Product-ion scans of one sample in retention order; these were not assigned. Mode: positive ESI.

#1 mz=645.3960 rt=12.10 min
[174.0251] 5
[177.1013] 5
[177.1138] 4
[205.0881] 6
[237.1415] 5
[289.1793] 6
[309.1891] 7
[311.3045] 4
[321.1660] 5
[335.1774] 5
[435.8031] 4
[460.2927] 4
[472.2099] 6
[490.2662] 4
[547.9988] 6
[585.0760] 7
[598.4952] 5
[599.4434] 5
[619.7748] 5
[645.3962] 100

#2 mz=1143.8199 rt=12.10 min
[671.4670] 23
[860.9355] 40
[908.9468] 100
[991.4993] 29
[1000.6733] 23
[1028.2604] 26
[1034.4622] 31
[1103.0020] 31
[1109.0941] 23
[1132.4481] 29

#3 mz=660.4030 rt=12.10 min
[115.0715] 41
[115.1136] 41
[126.0973] 61
[196.8619] 53
[229.9775] 41
[300.9592] 78
[334.1817] 55
[370.1933] 73
[381.1533] 69
[418.1674] 43
[444.0634] 51
[455.3355] 61
[506.2048] 86
[530.3058] 45
[559.3562] 53
[597.6103] 67
[618.2261] 100
[622.8623] 61
[625.4172] 80
[631.4806] 86
[645.4454] 53
[656.7774] 43

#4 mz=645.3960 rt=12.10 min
[107.0908] 100
[111.0482] 65
[139.0821] 79
[201.1092] 38
[227.1257] 37
[241.1003] 38
[284.2018] 46
[333.9622] 35
[341.3049] 54
[393.9402] 35
[417.3714] 35
[439.2544] 48
[453.0996] 38
[483.3712] 58
[491.2757] 46
[527.2731] 40
[544.9796] 48
[574.3353] 79
[589.4661] 35
[615.3693] 38
[629.3998] 63

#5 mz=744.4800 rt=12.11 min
[81.0582] 2
[175.1026] 6
[225.2585] 2
[243.1996] 4
[255.1193] 2
[400.1664] 3
[431.3107] 2
[487.2343] 2
[506.9946] 2
[534.9749] 2
[564.5648] 2
[572.0332] 3
[572.1976] 2
[576.2571] 2
[582.3771] 3
[626.8501] 2
[682.3141] 2
[716.4566] 2
[717.4764] 3
[735.9442] 2
[740.2048] 3
[744.4872] 100

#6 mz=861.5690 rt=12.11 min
[282.9857] 4
[328.9268] 6
[487.3240] 7
[502.3859] 8
[530.2514] 3
[545.5173] 3
[577.0719] 3
[597.5007] 3
[624.3345] 4
[639.3455] 4
[659.4047] 4
[661.1139] 4
[666.6019] 3
[676.0770] 3
[760.9893] 3
[780.9731] 3
[796.4102] 3
[801.2913] 3
[833.0620] 6
[839.8968] 3
[848.8630] 4
[861.5695] 100

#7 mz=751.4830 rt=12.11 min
[89.0620] 7
[107.9694] 7
[246.0652] 7
[276.1106] 9
[337.2654] 9
[339.1254] 13
[389.0636] 8
[412.8761] 7
[495.3823] 9
[509.1783] 8
[519.3276] 8
[567.7291] 11
[570.7491] 10
[634.9632] 9
[643.4949] 13
[699.3749] 12
[712.3972] 7
[716.9462] 7
[716.9684] 7
[717.9495] 9
[751.4795] 100

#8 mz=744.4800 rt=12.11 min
[108.0833] 30
[117.0928] 32
[118.9776] 28
[191.1040] 28
[303.1691] 57
[321.1296] 86
[331.1950] 28
[372.1312] 66
[377.7238] 28
[421.7313] 31
[467.7955] 28
[475.2846] 46
[486.5923] 27
[507.0834] 31
[534.8102] 30
[571.8426] 27
[614.9429] 27
[632.4256] 27
[665.0886] 28
[716.4697] 95
[716.9509] 89
[717.4751] 100

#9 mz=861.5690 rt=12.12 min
[499.9624] 8
[500.8532] 7
[541.3948] 13
[570.0216] 9
[593.6395] 14
[623.3037] 6
[634.4690] 9
[634.6512] 7
[656.2508] 7
[693.5808] 6
[761.9137] 7
[800.9983] 9
[822.2639] 6
[844.4083] 21
[861.5659] 100

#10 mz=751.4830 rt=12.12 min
[160.1069] 48
[171.1445] 26
[216.1505] 60
[217.1927] 49
[233.1742] 45
[243.1692] 31
[277.1096] 25
[308.1556] 24
[400.8843] 24
[452.2551] 33
[454.8965] 27
[524.3434] 24
[581.4477] 25
[618.4773] 24
[716.9601] 24
[717.4503] 25
[718.4489] 100
[728.4385] 35
[729.9978] 26
[733.4993] 35
[735.7608] 24
[742.6996] 35

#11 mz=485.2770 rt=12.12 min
[102.0657] 32
[126.9170] 46
[163.1089] 32
[175.1530] 36
[189.1383] 46
[213.1949] 45
[305.0693] 34
[315.1453] 41
[359.1354] 41
[367.1945] 52
[368.1112] 38
[371.1754] 43
[427.2655] 39
[439.2847] 77
[444.2672] 54
[485.2837] 100

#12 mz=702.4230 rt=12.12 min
[102.0705] 2
[177.1076] 5
[190.1210] 2
[217.0450] 2
[278.0531] 2
[306.8831] 10
[383.2431] 3
[419.3737] 2
[442.9212] 2
[443.3227] 2
[531.3699] 2
[570.9862] 3
[584.1149] 2
[615.3817] 2
[620.9539] 2
[637.9059] 2
[656.4702] 2
[664.4304] 3
[669.6694] 2
[672.9558] 3
[677.4637] 3
[702.4282] 100

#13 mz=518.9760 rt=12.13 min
[98.9189] 35
[103.0397] 34
[161.1355] 31
[182.1547] 100
[199.1795] 37
[200.9609] 62
[206.8981] 45
[254.2408] 66
[279.1660] 42
[304.0648] 32
[323.1620] 29
[332.2850] 91
[361.1417] 31
[363.2010] 35
[377.2230] 37
[396.7934] 32
[418.2595] 52
[426.2615] 35
[479.2062] 31
[479.3056] 60
[479.4465] 32
[518.9766] 63

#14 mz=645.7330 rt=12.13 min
[117.0867] 41
[155.0949] 54
[161.1245] 48
[169.0458] 52
[256.2061] 43
[309.1772] 59
[329.2468] 100
[357.1356] 43
[374.3494] 43
[391.3619] 72
[433.1057] 43
[460.3030] 41
[466.3719] 50
[467.0652] 61
[469.3487] 46
[533.9742] 52
[584.3054] 83
[603.4234] 52
[604.4733] 54
[605.3195] 41
[618.2645] 46
[624.5175] 80

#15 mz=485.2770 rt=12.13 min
[127.0819] 37
[140.0678] 88
[173.0821] 57
[189.0224] 59
[210.9704] 59
[216.2723] 39
[225.0512] 43
[259.2296] 59
[269.1843] 78
[283.7921] 37
[379.2852] 53
[380.2620] 100
[389.2546] 55
[423.3064] 49
[427.0911] 82
[435.6808] 37
[439.2816] 78

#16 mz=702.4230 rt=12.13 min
[133.0852] 4
[186.1237] 1
[203.1331] 2
[299.7169] 2
[341.0231] 2
[353.2403] 1
[373.0908] 2
[416.1084] 2
[449.3776] 2
[508.9154] 1
[530.4908] 2
[578.7310] 2
[581.8308] 2
[586.8276] 1
[594.3713] 3
[641.4977] 1
[672.9291] 2
[672.9626] 3
[673.0122] 1
[673.4294] 3
[688.4175] 2
[702.4306] 100

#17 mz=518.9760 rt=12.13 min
[99.0400] 36
[112.1100] 38
[166.0349] 36
[248.1539] 36
[263.2177] 84
[279.0570] 44
[282.0539] 64
[292.0938] 45
[319.1434] 38
[366.1534] 91
[400.3551] 36
[416.3214] 36
[418.2523] 36
[432.3141] 36
[437.1227] 36
[439.7972] 38
[457.2093] 42
[479.3306] 62
[479.3589] 55
[483.2682] 38
[501.3930] 100
[502.4189] 44

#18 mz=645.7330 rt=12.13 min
[85.0948] 100
[89.0570] 56
[151.0412] 47
[155.1006] 53
[163.0827] 51
[177.1226] 49
[199.1171] 80
[221.1406] 53
[228.1639] 58
[237.8829] 47
[265.1618] 58
[305.1533] 53
[314.3120] 62
[331.1931] 73
[347.1050] 44
[349.2467] 53
[357.1190] 53
[358.1680] 51
[375.2868] 53
[421.2385] 58
[504.3147] 53
[561.2816] 47

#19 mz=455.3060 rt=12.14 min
[135.1186] 62
[165.1680] 100
[175.1449] 60
[193.0330] 48
[209.0373] 45
[233.1849] 74
[261.1877] 45
[271.2230] 57
[323.1685] 48
[372.9758] 48
[394.9745] 48
[397.3277] 45
[398.3375] 67
[414.1502] 79
[417.0434] 64
[419.3371] 50
[421.1991] 50
[455.3030] 100

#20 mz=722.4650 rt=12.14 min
[89.0582] 13
[179.1122] 13
[221.0767] 14
[235.0000] 15
[253.1584] 17
[294.1702] 20
[380.2397] 14
[428.8646] 15
[507.4555] 14
[536.2280] 15
[550.3326] 15
[564.3453] 15
[625.5035] 17
[632.4301] 45
[633.5328] 25
[650.4230] 22
[660.3896] 15
[691.3182] 14
[694.4467] 100
[694.9628] 17
[695.4225] 21
[699.7677] 37

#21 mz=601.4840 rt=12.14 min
[117.0898] 25
[133.0857] 27
[163.1163] 75
[166.9313] 52
[173.9874] 25
[199.1321] 69
[264.1651] 100
[265.1684] 48
[316.9477] 25
[348.7983] 32
[367.1796] 28
[368.9359] 27
[378.2940] 27
[383.1317] 25
[415.2558] 54
[450.2184] 28
[476.3119] 25
[503.4029] 33
[539.5063] 32
[554.8440] 32
[565.3530] 42
[584.5073] 28

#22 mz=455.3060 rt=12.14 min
[133.0951] 100
[164.9200] 43
[184.0008] 51
[196.8770] 66
[228.2350] 38
[261.1858] 89
[263.9483] 49
[277.1380] 38
[290.2101] 40
[294.1122] 43
[319.3643] 47
[355.0752] 51
[355.2106] 38
[381.1978] 40
[397.1902] 38
[397.3098] 38
[397.3302] 45
[398.0993] 60
[398.2906] 45
[413.2669] 55
[437.3394] 38
[446.5387] 60

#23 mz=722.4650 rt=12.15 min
[89.0591] 17
[97.1016] 20
[159.1418] 26
[234.1423] 16
[298.7980] 14
[315.0418] 14
[383.8263] 59
[402.9571] 16
[411.7059] 19
[429.2276] 22
[467.2102] 15
[545.1866] 20
[545.4728] 43
[560.7225] 31
[567.2908] 46
[591.9109] 15
[625.5252] 14
[640.9496] 32
[646.4231] 19
[658.4107] 27
[694.4485] 100
[694.9531] 14

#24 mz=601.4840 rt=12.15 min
[99.0776] 56
[100.1133] 53
[133.0809] 34
[163.0138] 41
[171.1732] 33
[231.1425] 52
[233.1800] 39
[264.1698] 100
[305.1062] 67
[329.2053] 38
[332.0409] 41
[347.9683] 53
[371.2531] 36
[414.3042] 45
[426.4176] 47
[433.3278] 56
[483.3004] 39
[517.3532] 45
[541.4844] 67
[555.3681] 44
[567.9985] 97
[590.3226] 47

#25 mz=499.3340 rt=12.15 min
[119.0869] 39
[161.0174] 41
[193.1259] 39
[212.0297] 52
[241.0134] 100
[273.0881] 87
[286.7213] 41
[300.1931] 41
[332.0797] 48
[338.1712] 43
[382.3276] 67
[390.3197] 50
[412.2656] 63
[416.9898] 50
[442.0999] 76
[442.3524] 59
[458.2620] 52
[482.2865] 39
[491.5838] 41

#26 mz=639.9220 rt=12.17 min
[123.0403] 15
[144.0753] 16
[147.0142] 31
[159.1349] 25
[180.1070] 20
[188.1023] 17
[235.1632] 15
[264.9246] 15
[267.8371] 14
[284.9588] 16
[288.2083] 15
[311.2870] 21
[399.2417] 17
[441.2739] 17
[453.2580] 21
[563.8431] 15
[601.1113] 24
[606.3835] 100
[606.8904] 51
[607.3973] 25
[607.5694] 16
[613.3368] 19

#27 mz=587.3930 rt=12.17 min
[107.0417] 33
[118.9165] 35
[133.0876] 100
[241.0059] 33
[259.1170] 40
[263.2108] 38
[271.1353] 30
[287.2342] 35
[288.1491] 30
[332.0904] 35
[348.1968] 30
[367.0163] 58
[369.1760] 37
[401.2584] 33
[417.3129] 95
[491.3697] 33
[503.7659] 42
[519.4720] 32
[541.2617] 35
[567.3700] 38
[568.0352] 42
[583.6650] 43

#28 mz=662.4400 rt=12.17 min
[87.0436] 9
[131.0792] 12
[285.2418] 9
[301.0704] 9
[336.9572] 9
[379.3163] 10
[383.3203] 11
[414.9006] 10
[429.1246] 19
[473.3618] 9
[509.5711] 19
[546.3425] 13
[558.3194] 10
[562.3749] 17
[588.0950] 11
[607.3112] 17
[628.4019] 99
[628.9007] 100
[629.3922] 12
[629.4117] 42
[639.9067] 10
[650.9180] 9

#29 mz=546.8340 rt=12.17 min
[82.9510] 61
[133.9799] 79
[151.0760] 61
[216.9930] 79
[223.8980] 97
[264.1479] 70
[268.0672] 61
[273.1172] 73
[276.2069] 73
[277.1103] 61
[348.0727] 85
[364.7378] 70
[385.2512] 64
[388.2338] 67
[405.2614] 100
[417.2364] 64
[474.4413] 85
[486.8511] 85
[494.0835] 64
[505.4020] 64
[507.2850] 67
[511.3050] 64

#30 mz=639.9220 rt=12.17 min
[133.0903] 8
[163.1180] 6
[191.0785] 11
[208.9268] 5
[280.1672] 6
[308.9013] 6
[313.2046] 10
[350.2379] 6
[359.1812] 6
[370.2790] 6
[387.0721] 20
[396.7847] 8
[439.2027] 8
[457.3552] 12
[493.1182] 6
[507.9028] 7
[558.9391] 7
[600.2007] 17
[606.3997] 100
[606.8933] 11
[606.9120] 16
[607.3892] 12

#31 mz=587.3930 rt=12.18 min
[59.0480] 46
[140.0671] 51
[261.0974] 51
[287.1220] 59
[315.1004] 59
[319.2188] 63
[324.8965] 63
[328.3687] 51
[331.2036] 49
[347.2109] 76
[348.2380] 68
[353.0374] 61
[389.1895] 49
[398.2470] 100
[475.3218] 66
[494.0818] 81
[506.9678] 49
[530.3705] 46
[546.9880] 49
[559.3893] 83
[563.3642] 81
[567.3574] 54

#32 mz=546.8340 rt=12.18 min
[113.1189] 56
[133.0861] 100
[137.0750] 75
[140.0287] 75
[142.0540] 69
[195.0663] 100
[244.1799] 62
[251.1546] 59
[255.0225] 56
[275.1217] 69
[292.2622] 72
[305.1386] 62
[314.9697] 56
[367.1604] 81
[420.9818] 62
[431.6596] 81
[447.2999] 75
[455.3052] 56
[461.3066] 75
[501.3468] 81
[505.3210] 69
[529.4337] 66

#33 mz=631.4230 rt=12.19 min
[161.1311] 88
[210.0116] 48
[250.1818] 45
[311.0055] 82
[327.2628] 63
[328.1370] 50
[393.2935] 45
[506.9993] 78
[526.4638] 45
[533.3870] 100
[535.8253] 52
[550.9472] 63
[560.7853] 65
[591.0423] 82
[591.2456] 45
[591.2638] 55
[613.2333] 50
[613.3817] 65
[614.2894] 67
[615.1224] 55
[616.6005] 57

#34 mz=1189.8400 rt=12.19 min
[457.9371] 10
[542.8184] 11
[587.0262] 7
[623.4561] 7
[646.4818] 13
[711.7333] 7
[715.8492] 8
[803.1414] 9
[927.1487] 7
[927.6343] 9
[1110.1781] 10
[1117.8525] 13
[1127.4924] 7
[1145.8101] 8
[1152.8502] 9
[1184.9803] 9
[1189.8341] 100

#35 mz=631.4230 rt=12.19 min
[111.0404] 60
[158.9672] 50
[175.1335] 90
[177.0911] 53
[250.1181] 53
[305.0867] 80
[363.1440] 45
[388.1668] 53
[389.6610] 58
[421.8291] 48
[466.2635] 50
[484.4877] 93
[489.2883] 45
[512.7542] 73
[533.3275] 60
[570.7033] 53
[582.3728] 100
[585.4130] 45
[597.4389] 55

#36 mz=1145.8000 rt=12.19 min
[253.1087] 80
[281.8438] 73
[835.7924] 83
[841.3454] 73
[882.0900] 60
[898.5776] 80
[977.3408] 100
[1001.3668] 67
[1100.9081] 60
[1136.4069] 63

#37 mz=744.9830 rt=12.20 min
[225.1578] 2
[311.2866] 3
[330.1371] 2
[352.2708] 2
[355.7752] 2
[372.7050] 2
[380.7519] 2
[540.3774] 4
[551.4867] 3
[567.3457] 2
[606.4008] 2
[629.4604] 3
[630.1373] 2
[650.1681] 3
[668.7828] 3
[678.4751] 3
[687.4526] 3
[698.3074] 2
[714.3348] 3
[717.4650] 2
[722.4407] 2
[744.9911] 100

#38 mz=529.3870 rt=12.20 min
[85.0987] 33
[115.1122] 30
[126.1128] 100
[133.0845] 41
[220.1093] 30
[223.0982] 38
[229.1344] 30
[295.1183] 30
[301.2744] 49
[369.2637] 59
[377.2282] 30
[383.2209] 33
[418.8738] 41
[444.2652] 51
[492.3416] 34
[494.3967] 33
[511.5271] 30
[513.2238] 31

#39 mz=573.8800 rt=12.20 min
[89.0648] 48
[123.9392] 27
[188.1096] 34
[236.1078] 22
[263.1440] 31
[301.2407] 24
[390.3266] 28
[399.7546] 22
[408.2601] 26
[409.2494] 41
[420.2423] 23
[431.2035] 100
[455.3445] 23
[467.3085] 24
[495.2885] 37
[539.3719] 24
[540.3547] 23
[540.8444] 38
[540.8665] 70
[552.6887] 43
[556.4177] 25
[562.3603] 26

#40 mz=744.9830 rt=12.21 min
[175.1270] 3
[289.1131] 2
[292.7070] 3
[372.2235] 2
[373.9286] 2
[389.2167] 3
[397.7985] 3
[490.8060] 3
[491.1231] 4
[553.4294] 2
[604.5422] 3
[626.0735] 4
[627.3815] 3
[644.3446] 2
[653.0223] 3
[661.4123] 8
[669.2556] 3
[671.3707] 2
[674.9802] 3
[707.0905] 3
[707.9794] 4
[744.9886] 100

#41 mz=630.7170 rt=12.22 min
[187.0348] 100
[196.8552] 40
[216.9196] 40
[235.0816] 43
[276.1852] 38
[313.2316] 55
[345.0744] 70
[388.2756] 45
[412.0620] 49
[433.1237] 40
[452.7841] 40
[458.3155] 49
[501.4930] 43
[517.0811] 45
[521.0067] 89
[532.3886] 74
[538.8353] 38
[540.3550] 60
[548.9778] 40
[578.8781] 60
[594.3000] 60
[608.3118] 38

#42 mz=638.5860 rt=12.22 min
[175.1355] 7
[205.1532] 8
[251.1838] 7
[264.8553] 6
[281.1407] 5
[283.2640] 100
[284.2603] 9
[284.2706] 11
[308.8767] 10
[311.2913] 41
[311.3039] 34
[327.1427] 15
[356.3583] 9
[457.1303] 6
[540.8557] 5
[554.0089] 7
[554.2340] 8
[562.8613] 8
[602.4587] 6
[621.4446] 7
[621.5317] 5
[638.5909] 31

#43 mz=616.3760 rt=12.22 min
[101.0581] 30
[117.0882] 49
[118.0917] 32
[157.1300] 44
[272.9769] 32
[330.9133] 37
[335.1271] 42
[382.1465] 36
[401.1888] 54
[419.0017] 32
[426.2712] 100
[480.3449] 47
[517.2897] 54
[534.2162] 36
[542.3014] 32
[562.8550] 39
[583.3873] 42
[583.9053] 85
[602.3710] 41
[611.6005] 47

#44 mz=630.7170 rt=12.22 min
[122.0916] 37
[133.0865] 32
[178.1102] 40
[218.1188] 39
[334.2182] 58
[341.0986] 56
[355.2350] 33
[363.1903] 65
[372.9948] 37
[406.2991] 39
[433.2833] 42
[487.2667] 47
[498.0356] 53
[510.3744] 39
[534.5323] 42
[543.3977] 40
[565.4482] 42
[571.3684] 100
[598.1480] 35
[612.0635] 40
[612.2711] 35
[619.5165] 33

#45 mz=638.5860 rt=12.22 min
[186.1275] 8
[233.0883] 7
[242.8565] 9
[250.1828] 6
[254.8163] 8
[283.2608] 52
[283.2702] 33
[284.2530] 6
[284.2645] 7
[289.1850] 6
[311.2655] 8
[311.2945] 100
[312.3021] 7
[340.1837] 14
[383.2087] 8
[451.3043] 11
[511.3611] 7
[555.3530] 12
[564.1459] 8
[579.4442] 7
[611.3745] 19
[616.3879] 12

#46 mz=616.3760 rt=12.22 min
[170.9600] 32
[177.1151] 33
[229.1492] 26
[231.0678] 30
[231.0938] 24
[251.1644] 30
[299.3019] 100
[309.0717] 24
[371.2582] 36
[410.9890] 32
[412.3477] 55
[417.2538] 26
[446.8781] 30
[494.8602] 25
[519.2672] 36
[552.5248] 28
[571.4490] 26
[582.3578] 24
[596.3911] 24
[597.0526] 25
[604.7537] 50

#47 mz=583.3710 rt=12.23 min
[167.0973] 68
[171.1037] 33
[175.1053] 40
[177.1124] 43
[192.1233] 32
[197.1975] 98
[273.1235] 94
[285.1827] 43
[290.0834] 52
[302.9334] 35
[304.2350] 40
[371.2386] 38
[410.0128] 65
[433.7643] 35
[459.2750] 100
[479.7917] 46
[542.3718] 41
[542.9670] 41
[548.6201] 33
[549.1060] 36
[580.9630] 62
[581.7236] 41

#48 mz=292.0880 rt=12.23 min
[91.0568] 63
[123.1095] 19
[132.9827] 19
[149.0309] 21
[152.1135] 19
[173.1329] 20
[179.1626] 27
[191.0624] 20
[200.1046] 29
[201.0570] 21
[207.0971] 43
[210.1356] 37
[215.1774] 19
[220.1033] 19
[221.1207] 70
[235.1365] 42
[249.1638] 38
[263.0824] 20
[277.0891] 52
[277.1010] 100
[278.0870] 44
[290.0978] 21

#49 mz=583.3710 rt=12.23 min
[117.0955] 31
[133.0890] 75
[154.0925] 44
[212.1638] 31
[221.0526] 38
[243.8581] 41
[249.1838] 34
[269.1401] 35
[273.1375] 32
[293.1567] 51
[318.2148] 54
[327.2125] 32
[340.3250] 31
[346.9163] 59
[371.2258] 62
[408.1782] 31
[420.4404] 37
[468.1575] 100
[526.3262] 34
[540.8510] 66
[546.5789] 49
[568.6500] 35

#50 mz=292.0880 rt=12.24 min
[67.0421] 18
[95.0520] 33
[95.0867] 47
[106.0687] 18
[147.0870] 26
[147.1214] 41
[148.0248] 18
[153.0691] 33
[165.1378] 40
[195.1696] 29
[200.0419] 21
[211.0670] 20
[235.1257] 49
[235.1411] 21
[251.0130] 18
[262.0624] 18
[277.0917] 100
[277.1029] 90
[278.0995] 48
[278.1107] 51

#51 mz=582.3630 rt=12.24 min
[89.0601] 60
[109.0276] 76
[131.1058] 62
[173.0995] 60
[207.1212] 48
[237.0908] 52
[264.1971] 67
[269.1767] 62
[293.2349] 67
[345.0783] 52
[366.2555] 45
[388.3345] 55
[390.4106] 57
[425.2450] 60
[456.2619] 62
[477.4628] 48
[481.0128] 64
[496.3218] 100
[532.3244] 52
[540.8456] 57
[554.3386] 57
[557.8533] 50

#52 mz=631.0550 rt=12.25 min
[112.1177] 33
[193.1176] 43
[198.9608] 50
[233.1713] 35
[243.9318] 28
[251.0800] 36
[297.2013] 64
[334.2179] 32
[363.1629] 33
[365.1058] 33
[465.8469] 40
[550.9645] 35
[557.2115] 51
[569.6938] 29
[573.2589] 51
[590.3223] 26
[602.3683] 40
[604.4197] 39
[612.0733] 100
[613.4207] 26
[623.8681] 26
[629.2781] 37

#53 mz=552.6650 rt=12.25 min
[173.1216] 26
[185.0787] 36
[195.0051] 25
[213.1846] 50
[228.0038] 26
[259.0692] 25
[269.1335] 26
[299.2533] 28
[306.1777] 58
[331.2596] 30
[337.2556] 26
[384.1861] 26
[385.1876] 26
[391.2307] 29
[409.2281] 32
[430.2949] 100
[437.1689] 29
[474.8105] 28
[476.8300] 49
[496.3296] 43
[517.4188] 51
[543.2574] 29

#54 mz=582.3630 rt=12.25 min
[133.0948] 87
[150.9826] 40
[157.1218] 34
[237.0182] 100
[249.1655] 40
[251.1704] 60
[348.2086] 45
[383.2297] 51
[405.1058] 40
[424.4944] 47
[445.0237] 57
[448.4019] 36
[453.9422] 58
[457.7871] 40
[475.7675] 45
[493.3313] 41
[496.3313] 38
[500.9502] 62
[542.3054] 38
[564.3527] 36
[572.3875] 72
[580.3187] 47

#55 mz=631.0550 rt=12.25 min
[142.1545] 65
[175.1470] 50
[179.1144] 43
[269.9664] 65
[312.7933] 57
[407.1055] 41
[475.1420] 39
[505.3197] 48
[527.4299] 41
[547.3510] 46
[563.1760] 67
[567.3648] 74
[573.3541] 39
[578.4436] 100
[591.2698] 52
[611.3853] 59
[613.0585] 100
[614.4311] 85

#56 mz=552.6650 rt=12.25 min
[113.1291] 33
[133.0810] 34
[133.0960] 82
[215.0903] 34
[227.1573] 36
[233.9217] 41
[243.1553] 33
[265.1660] 61
[330.2208] 46
[336.2345] 38
[342.2315] 84
[391.0312] 38
[393.1390] 48
[401.2417] 49
[411.1432] 34
[452.2865] 43
[485.3526] 54
[490.3406] 49
[517.3946] 34
[518.3285] 43
[518.8351] 100
[543.6688] 33

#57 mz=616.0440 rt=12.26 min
[306.2568] 76
[321.0559] 67
[367.8441] 40
[376.1608] 58
[405.2098] 55
[417.2055] 47
[417.2405] 38
[421.2549] 40
[422.3113] 38
[431.2635] 51
[474.3278] 36
[480.4655] 53
[484.2805] 36
[485.9585] 100
[487.0370] 44
[493.3470] 47
[528.8602] 55
[550.8442] 55
[575.2299] 47
[579.4106] 42
[581.3424] 65
[599.4182] 44

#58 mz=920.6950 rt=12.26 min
[133.0897] 3
[183.2167] 3
[221.1522] 5
[353.2332] 5
[357.3480] 5
[474.9713] 5
[485.3061] 4
[491.6696] 7
[493.3036] 5
[512.8437] 3
[548.6467] 4
[579.4821] 3
[594.8215] 3
[682.1696] 4
[724.0919] 3
[813.3935] 3
[898.2988] 3
[903.6602] 16
[904.6743] 11
[904.7029] 5
[912.0743] 3
[920.6915] 100

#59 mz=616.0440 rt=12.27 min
[101.0537] 29
[101.0629] 31
[106.9507] 31
[133.0835] 37
[138.0529] 41
[307.1650] 84
[331.1983] 100
[360.3262] 49
[365.0400] 31
[406.0315] 31
[466.2776] 31
[480.2451] 41
[489.3073] 63
[506.3434] 37
[535.3510] 35
[573.3537] 57
[579.4370] 28
[582.3703] 53
[596.7327] 60
[604.8300] 34
[606.8911] 28
[607.8813] 50

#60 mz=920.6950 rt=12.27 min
[133.0865] 3
[177.1090] 6
[221.1423] 4
[265.1663] 4
[442.2924] 3
[459.2731] 4
[467.7242] 4
[500.9087] 4
[577.4677] 4
[602.0538] 3
[679.4103] 4
[683.4355] 4
[711.1637] 3
[764.4006] 5
[773.0037] 3
[801.5748] 4
[835.6641] 5
[837.5936] 3
[893.5544] 4
[903.6437] 13
[903.6823] 8
[920.6984] 100

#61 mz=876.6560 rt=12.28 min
[133.0918] 3
[221.1390] 2
[265.1692] 3
[314.3239] 3
[357.3438] 4
[358.3330] 3
[365.0023] 3
[397.2401] 4
[399.2732] 2
[507.1492] 3
[573.0455] 3
[610.7965] 3
[636.3851] 4
[643.6920] 3
[676.3577] 4
[795.8669] 3
[813.2154] 3
[830.9829] 3
[859.6476] 13
[860.6495] 15
[861.6372] 6
[876.6633] 100

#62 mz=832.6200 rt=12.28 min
[89.0591] 42
[133.0899] 67
[177.1100] 28
[269.2844] 26
[281.0513] 30
[282.0603] 21
[309.1934] 19
[310.2029] 29
[313.3069] 17
[355.0690] 100
[355.0829] 82
[356.0804] 48
[357.3316] 27
[357.3454] 26
[415.0508] 28
[491.4420] 38
[503.1196] 21
[602.3409] 16
[674.4933] 16
[771.5960] 44
[815.6118] 35
[816.6086] 42

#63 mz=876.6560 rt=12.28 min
[125.1342] 39
[133.0838] 36
[161.1173] 36
[177.1159] 88
[221.1339] 38
[265.1729] 54
[266.1685] 59
[276.9167] 41
[309.1881] 100
[358.3370] 41
[397.2453] 36
[432.8250] 36
[551.4711] 56
[614.4026] 82
[731.7305] 36
[750.3853] 38
[766.5063] 39
[787.1346] 55
[858.6099] 61
[859.6328] 64
[860.6421] 41
[861.6539] 55

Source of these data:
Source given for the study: cover crops
Preparation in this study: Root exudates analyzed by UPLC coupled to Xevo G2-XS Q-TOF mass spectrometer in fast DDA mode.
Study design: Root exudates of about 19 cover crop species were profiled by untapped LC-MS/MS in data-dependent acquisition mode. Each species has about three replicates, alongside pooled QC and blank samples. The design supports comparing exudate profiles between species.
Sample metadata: material: root exudate
Dataset: CoverCrop RootExudates LCMS/MS DDA
Accession: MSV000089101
